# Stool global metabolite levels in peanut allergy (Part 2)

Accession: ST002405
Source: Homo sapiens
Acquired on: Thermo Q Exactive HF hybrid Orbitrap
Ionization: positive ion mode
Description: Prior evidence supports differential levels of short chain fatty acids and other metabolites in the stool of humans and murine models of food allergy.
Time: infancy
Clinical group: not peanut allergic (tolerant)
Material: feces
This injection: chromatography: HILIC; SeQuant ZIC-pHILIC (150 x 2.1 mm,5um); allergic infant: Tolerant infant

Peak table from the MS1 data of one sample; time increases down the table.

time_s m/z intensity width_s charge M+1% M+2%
9 100.1126 5.6e5 11 - - -
9 354.2834 2.7e5 9 1 16 -
9 130.1595 1.4e5 6 - - -
9 207.1596 1.4e5 8 - - -
9 146.0815 9.9e4 9 - - -
9 97.0766 8.8e4 6 - - -
11 151.0968 3.2e5 9 - - -
11 168.1234 3.1e5 9 - - -
11 159.1133 8.8e4 9 - - -
11 193.1439 8.3e4 8 - - -
13 128.0711 1.7e5 29 - - -
14 123.0558 1.4e5 16 - - -
14 86.0608 1.3e5 33 - - -
14 89.0717 9.2e4 12 - - -
16 113.1079 1.6e5 7 - - -
16 130.1596 1.1e5 22 - - -
21 180.1598 8.2e4 18 - - -
26 139.0183 1.2e5 30 - - -
28 234.0771 9.3e4 31 - - -
41 338.3423 1.5e5 10 - - -
49 128.0711 8.2e4 60 - - -
52 234.0774 1.0e5 31 - - -
54 130.0867 1.9e5 56 - - -
54 354.2863 9.7e4 12 - - -
82 234.9186 8.8e4 98 - - -
90 234.0774 1.7e5 47 - - -
96 236.1839 2.1e5 99 - - -
100 81.0535 2.5e5 130 - - -
119 130.0866 1.3e5 36 - - -
119 164.0672 1.1e5 84 1 9 -
119 354.2858 1.0e5 44 - - -
126 152.1284 4.4e5 109 - - -
133 89.1080 3.5e5 150 - - -
134 139.0182 1.9e5 120 - - -
142 163.1332 3.1e5 151 - - -
157 234.0774 3.2e5 22 1 3 -
164 236.1842 1.7e5 16 - - -
166 402.3571 5.8e5 10 1 20 -
166 385.3313 3.8e5 13 1 16 -
166 514.4855 2.9e5 12 1 33 -
166 490.4238 2.6e5 15 1 30 -
166 512.4703 2.6e5 8 1 35 -
166 400.3406 2.5e5 13 1 29 -
166 101.0603 2.0e5 22 - - -
166 610.5397 1.7e5 12 1 49 -
166 612.5554 1.6e5 15 1 32 -
166 394.3297 1.6e5 16 1 31 -
166 311.2941 1.5e5 15 - - -
166 374.3252 1.4e5 24 1 35 -
166 429.3717 1.3e5 13 - - -
166 634.5393 1.2e5 10 1 41 -
166 383.3171 1.2e5 13 - - -
166 369.3020 9.9e4 11 - - -
166 577.5182 8.6e4 24 - - -
166 380.3139 8.3e4 8 - - -
167 593.5317 2.7e5 17 - - -
167 512.4655 2.7e5 15 1 34 -
167 400.3440 2.4e5 13 - - -
167 245.2272 2.3e5 22 - - -
167 497.4599 2.0e5 17 - - -
167 300.1996 2.0e5 17 - - -
167 312.2902 1.9e5 19 - - -
167 490.4278 1.7e5 15 1 46 -
167 374.3278 1.6e5 12 1 30 -
167 394.3334 1.6e5 15 1 32 -
167 385.2063 1.5e5 15 - - -
167 383.3140 1.5e5 18 - - -
167 264.2397 1.4e5 24 - - -
167 590.5188 1.3e5 10 1 52 -
167 495.4393 1.3e5 12 - - -
167 403.3593 1.3e5 12 - - -
167 538.5234 1.2e5 17 1 49 -
167 590.5126 1.2e5 13 1 61 -
167 595.5282 1.1e5 12 - - -
167 337.2714 1.1e5 15 - - -
167 354.2865 1.1e5 49 - - -
167 323.2938 1.1e5 10 - - -
167 364.3569 1.1e5 7 - - -
167 389.1627 1.0e5 10 - - -
167 608.5268 9.5e4 8 - - -
167 380.3177 9.0e4 12 - - -
167 412.3444 8.4e4 15 - - -
167 636.5576 8.4e4 12 - - -
169 594.5442 5.1e5 19 1 47 29
169 514.4812 2.0e5 17 1 50 -
169 319.3024 1.9e5 19 - - -
169 366.3719 1.9e5 17 - - -
169 366.3744 1.6e5 15 - - -
169 247.2420 1.5e5 15 - - -
169 497.4542 1.3e5 15 - - -
169 199.1697 1.0e5 28 - - -
169 118.0869 9.7e4 11 - - -
169 348.2545 9.5e4 19 - - -
169 323.2959 8.9e4 12 - - -
169 362.3435 8.6e4 13 - - -
169 356.3145 8.5e4 15 - - -
169 129.0552 8.2e4 19 - - -
171 594.5487 5.3e5 16 1 45 28
171 284.2948 4.2e5 14 - - -
171 312.3257 2.4e5 12 - - -
171 300.1977 2.3e5 16 2 37 -
171 339.3441 1.9e5 17 - - -
171 344.3149 1.6e5 16 - - -
171 307.2646 1.5e5 18 - - -
171 383.3329 1.4e5 14 - - -
171 357.2990 1.4e5 17 - - -
171 311.2954 1.2e5 9 - - -
171 326.2683 1.2e5 19 - - -
171 310.3116 1.1e5 19 - - -
171 637.7376 1.1e5 18 - - -
171 338.3057 1.1e5 12 - - -
171 310.2742 1.0e5 16 - - -
171 69.0698 9.9e4 17 - - -
171 538.5169 9.6e4 19 - - -
171 342.3015 9.3e4 11 - - -
171 129.0546 9.2e4 12 - - -
171 638.4063 9.1e4 12 - - -
171 424.3626 8.7e4 16 - - -
171 364.3594 8.2e4 13 - - -
173 328.3213 2.5e5 17 1 27 -
173 595.5476 2.5e5 19 - - -
173 327.3082 2.4e5 16 - - -
173 319.2275 2.2e5 18 - - -
173 344.3172 1.8e5 18 - - -
173 323.2569 1.6e5 16 - - -
173 596.5649 1.6e5 14 1 51 -
173 326.2699 1.6e5 16 - - -
173 307.2629 1.6e5 21 - - -
173 343.2656 1.5e5 16 - - -
173 303.2326 1.5e5 19 - - -
173 378.2659 1.4e5 16 - - -
173 151.1123 1.3e5 25 - - -
173 586.2069 1.3e5 7 3 59 -
173 352.2470 1.3e5 18 - - -
173 327.2911 1.2e5 13 - - -
173 673.4252 1.1e5 13 - - -
173 348.3117 1.1e5 11 - - -
173 564.1951 1.1e5 21 3 61 -
173 386.3253 1.1e5 15 - - -
173 181.1590 1.1e5 14 - - -
173 163.1485 1.0e5 19 - - -
173 261.2215 1.0e5 17 - - -
173 339.2885 9.4e4 19 - - -
173 656.0153 9.3e4 19 - - -
173 630.2371 9.3e4 12 3 90 -
173 571.5283 9.1e4 21 - - -
173 133.1017 8.9e4 37 - - -
173 664.8220 8.9e4 12 - - -
173 342.2990 8.7e4 10 - - -
173 603.1867 8.4e4 16 - - -
173 356.3174 8.3e4 13 - - -
173 171.1384 8.2e4 27 - - -
173 153.1279 8.2e4 22 - - -
174 393.2873 5.0e5 16 1 16 -
174 363.2202 4.7e5 14 1 16 -
174 300.3430 3.3e5 7 - - -
174 291.2324 2.7e5 10 - - -
174 442.3189 2.2e5 22 - - -
174 299.2590 2.1e5 23 - - -
174 372.3102 1.8e5 16 - - -
174 369.2620 1.7e5 14 - - -
174 343.2283 1.5e5 19 - - -
174 317.2109 1.5e5 14 - - -
174 331.2846 1.4e5 16 - - -
174 336.3098 1.4e5 11 - - -
174 615.5559 1.3e5 21 3 105 -
174 380.3391 1.2e5 13 - - -
174 339.2545 1.2e5 23 - - -
174 629.3973 1.1e5 18 - - -
174 637.5706 1.1e5 14 - - -
174 392.2988 1.1e5 14 - - -
174 312.3272 1.1e5 10 - - -
174 615.7255 1.1e5 14 - - -
174 372.2731 1.1e5 34 - - -
174 608.0543 9.5e4 12 2 83 -
174 534.3455 9.4e4 20 - - -
174 356.2449 9.3e4 12 - - -
174 211.1696 9.0e4 12 - - -
174 305.2492 9.0e4 21 - - -
174 308.2950 8.9e4 12 - - -
174 390.3238 8.7e4 12 - - -
174 125.0966 8.6e4 21 - - -
174 296.2579 8.5e4 9 - - -
174 586.3695 8.5e4 19 - - -
174 647.0064 8.4e4 14 - - -
174 352.3045 8.4e4 9 - - -
176 327.2535 5.5e5 16 - - -
176 353.2674 5.4e5 16 1 15 20
176 360.2743 4.6e5 16 1 21 -
176 307.2272 4.2e5 19 1 20 -
176 312.2537 4.0e5 16 - - -
176 294.2520 3.7e5 10 - - -
176 354.2641 3.6e5 14 1 30 -
176 358.2593 3.5e5 18 1 28 -
176 259.1912 2.8e5 18 - - -
176 299.2573 2.7e5 16 - - -
176 284.2663 2.3e5 19 - - -
176 286.2377 2.0e5 16 - - -
176 278.2194 2.0e5 19 - - -
176 333.2036 1.9e5 21 - - -
176 149.1328 1.8e5 19 - - -
176 300.2535 1.8e5 10 - - -
176 323.2594 1.7e5 16 - - -
176 245.2259 1.6e5 24 - - -
176 428.3027 1.6e5 25 1 46 -
176 343.2474 1.5e5 20 - - -
176 358.2952 1.3e5 14 - - -
176 356.2416 1.3e5 19 - - -
176 322.2951 1.2e5 14 - - -
176 352.2497 1.2e5 11 - - -
176 645.0770 1.2e5 19 - - -
176 593.7098 1.2e5 13 - - -
176 378.2620 1.2e5 16 - - -
176 165.1279 1.2e5 33 - - -
176 601.0510 1.1e5 21 - - -
176 135.1173 1.1e5 17 - - -
176 355.2868 1.0e5 16 - - -
176 345.2628 9.9e4 16 - - -
176 647.2121 9.7e4 13 - - -
176 340.2478 9.5e4 14 - - -
176 629.5978 9.5e4 11 - - -
176 386.2922 9.0e4 14 - - -
176 193.1591 9.0e4 27 - - -
176 340.2837 8.6e4 16 - - -
176 249.1848 8.4e4 12 - - -
178 393.2845 4.0e5 16 1 22 -
178 275.2008 3.1e5 18 - - -
178 326.2332 2.7e5 12 - - -
178 291.2327 2.5e5 9 - - -
178 259.1900 2.3e5 21 - - -
178 337.2366 2.3e5 16 - - -
178 342.2289 2.3e5 14 - - -
178 91.0549 2.1e5 33 - - -
178 388.3041 2.1e5 16 - - -
178 356.2787 2.1e5 27 - - -
178 388.1828 2.0e5 18 - - -
178 369.2643 1.9e5 25 - - -
178 339.2521 1.7e5 22 - - -
178 321.2410 1.6e5 19 - - -
178 236.1844 1.5e5 11 - - -
178 402.2829 1.4e5 12 - - -
178 428.2988 1.4e5 16 - - -
178 243.1590 1.3e5 15 - - -
178 310.2373 1.2e5 17 - - -
178 600.8775 1.2e5 14 2 47 -
178 378.2838 1.2e5 16 - - -
178 367.2466 1.2e5 18 - - -
178 630.3994 1.2e5 19 - - -
178 370.2614 1.2e5 15 - - -
178 374.2550 1.1e5 16 - - -
178 281.1744 1.1e5 30 - - -
178 372.2765 1.0e5 31 - - -
178 341.2313 1.0e5 22 - - -
178 534.3492 1.0e5 7 - - -
178 279.1599 9.8e4 42 - - -
178 123.1173 9.8e4 35 - - -
178 386.2524 9.6e4 30 - - -
178 341.2126 9.5e4 18 - - -
178 161.1329 9.4e4 35 - - -
178 578.8715 9.3e4 16 - - -
178 386.2884 9.3e4 14 - - -
178 311.1857 8.9e4 10 - - -
178 276.2170 8.9e4 38 - - -
178 496.3621 8.9e4 17 - - -
178 301.2160 8.8e4 20 - - -
178 339.2160 8.8e4 16 - - -
178 157.1228 8.6e4 27 - - -
178 571.6967 8.6e4 21 - - -
178 394.2563 8.4e4 38 - - -
178 325.2746 8.3e4 18 - - -
180 353.2698 5.0e5 19 - - -
180 291.1961 3.9e5 12 1 18 -
180 331.2179 3.7e5 15 - - -
180 335.2205 3.4e5 18 - - -
180 227.1644 3.3e5 21 - - -
180 347.2794 2.9e5 12 - - -
180 260.1862 2.9e5 14 - - -
180 323.2223 2.8e5 18 - - -
180 95.0863 2.5e5 16 - - -
180 317.2690 2.4e5 14 - - -
180 105.0704 2.4e5 12 - - -
180 334.2950 2.2e5 15 - - -
180 295.1912 2.1e5 14 - - -
180 338.2677 2.1e5 20 - - -
180 179.1434 2.0e5 19 - - -
180 363.2927 1.9e5 15 - - -
180 351.2537 1.9e5 16 - - -
180 333.2813 1.8e5 15 - - -
180 307.1908 1.6e5 16 - - -
180 330.2286 1.6e5 12 - - -
180 329.2138 1.4e5 18 - - -
180 622.8920 1.3e5 19 3 73 -
180 343.2494 1.3e5 10 - - -
180 258.2062 1.3e5 16 - - -
180 317.2133 1.3e5 10 - - -
180 361.2574 1.2e5 9 - - -
180 272.2014 1.2e5 16 - - -
180 313.2005 1.1e5 14 - - -
180 359.2240 1.1e5 11 - - -
180 177.1278 1.1e5 40 - - -
180 327.0088 1.1e5 26 - - -
180 277.1802 1.0e5 14 - - -
180 296.2588 9.9e4 7 - - -
180 394.2618 9.7e4 16 - - -
180 331.2855 9.7e4 10 - - -
180 302.2330 9.5e4 16 - - -
180 321.2054 9.0e4 14 - - -
180 171.1020 8.9e4 33 - - -
180 388.2687 8.6e4 7 - - -
180 608.2179 8.5e4 22 - - -
180 289.1799 8.3e4 10 - - -
180 183.1384 8.2e4 44 - - -
182 149.0237 4.6e5 14 - - -
182 431.3139 2.8e5 24 1 37 -
182 358.2602 2.6e5 7 1 38 -
182 338.2704 2.4e5 20 - - -
182 329.2162 2.3e5 8 - - -
182 334.2967 1.9e5 10 - - -
182 442.3144 1.8e5 19 - - -
182 404.2999 1.8e5 18 - - -
182 342.2263 1.8e5 20 - - -
182 370.2575 1.6e5 22 - - -
182 267.1222 1.6e5 21 - - -
182 378.2871 1.4e5 11 - - -
182 333.2061 1.4e5 22 - - -
182 351.2149 1.4e5 33 - - -
182 325.2011 1.3e5 16 - - -
182 236.1134 1.2e5 7 - - -
182 376.2679 1.1e5 20 - - -
182 376.2716 1.1e5 18 - - -
182 308.2220 9.6e4 14 - - -
182 107.0861 9.1e4 42 - - -
182 267.1950 9.1e4 21 - - -
182 682.4286 9.1e4 25 - - -
182 281.2113 8.3e4 17 - - -
183 288.1057 4.0e5 12 - - -
183 331.2158 3.0e5 20 - - -
183 187.1333 3.0e5 18 - - -
183 275.2020 2.0e5 9 - - -
183 377.2341 2.0e5 17 1 36 -
183 118.0655 1.8e5 31 - - -
183 276.1807 1.7e5 21 - - -
183 294.1704 1.3e5 15 - - -
183 169.1228 1.3e5 56 - - -
183 304.2495 1.3e5 11 - - -
183 269.2107 1.3e5 19 - - -
183 258.2077 1.2e5 13 - - -
183 237.1851 1.2e5 25 - - -
183 210.1356 1.1e5 11 - - -
183 256.1702 1.1e5 14 - - -
183 340.2858 9.7e4 18 - - -
183 246.1492 9.2e4 13 - - -
183 361.2598 9.1e4 13 - - -
183 345.2448 8.6e4 20 - - -
183 190.0501 8.4e4 9 - - -
183 265.1800 8.3e4 26 - - -
183 355.2467 8.2e4 30 - - -
185 109.1017 3.6e5 31 - - -
185 431.3179 3.5e5 22 1 29 -
185 239.1648 2.1e5 25 - - -
185 116.0534 1.9e5 17 - - -
185 225.1488 1.7e5 37 - - -
185 199.1334 1.5e5 22 - - -
185 326.2339 1.5e5 9 - - -
185 139.1122 1.5e5 31 - - -
185 319.1891 1.4e5 14 - - -
185 426.3559 1.2e5 21 - - -
185 316.2939 1.2e5 11 - - -
185 372.3209 1.2e5 6 - - -
185 281.1764 1.1e5 11 - - -
185 307.1921 1.1e5 21 - - -
185 194.1403 1.1e5 7 - - -
185 309.1325 1.1e5 11 - - -
185 321.2432 1.0e5 7 - - -
185 232.1916 9.2e4 7 - - -
185 183.0785 9.2e4 11 - - -
185 234.1702 9.2e4 11 - - -
185 272.1853 9.1e4 29 - - -
185 294.1914 8.4e4 7 - - -
185 121.1018 8.4e4 30 - - -
185 286.2013 8.2e4 14 - - -
187 223.1695 2.4e5 22 - - -
187 329.2339 1.6e5 24 - - -
187 232.1904 9.3e4 11 - - -
187 308.2232 8.7e4 7 - - -
187 266.1382 8.3e4 15 - - -
188 319.1919 1.6e5 12 - - -
188 249.1498 8.2e4 11 - - -
189 333.3206 2.2e5 6 - - -
189 215.1647 2.0e5 16 - - -
189 228.1964 1.9e5 21 - - -
189 329.2318 1.6e5 33 - - -
189 285.1710 1.5e5 13 - - -
189 241.1804 1.4e5 26 - - -
189 199.1809 1.4e5 14 - - -
189 302.1953 1.3e5 23 - - -
189 426.3605 1.3e5 21 - - -
189 269.1753 1.3e5 22 - - -
189 258.1501 1.2e5 14 - - -
189 287.1966 1.2e5 11 - - -
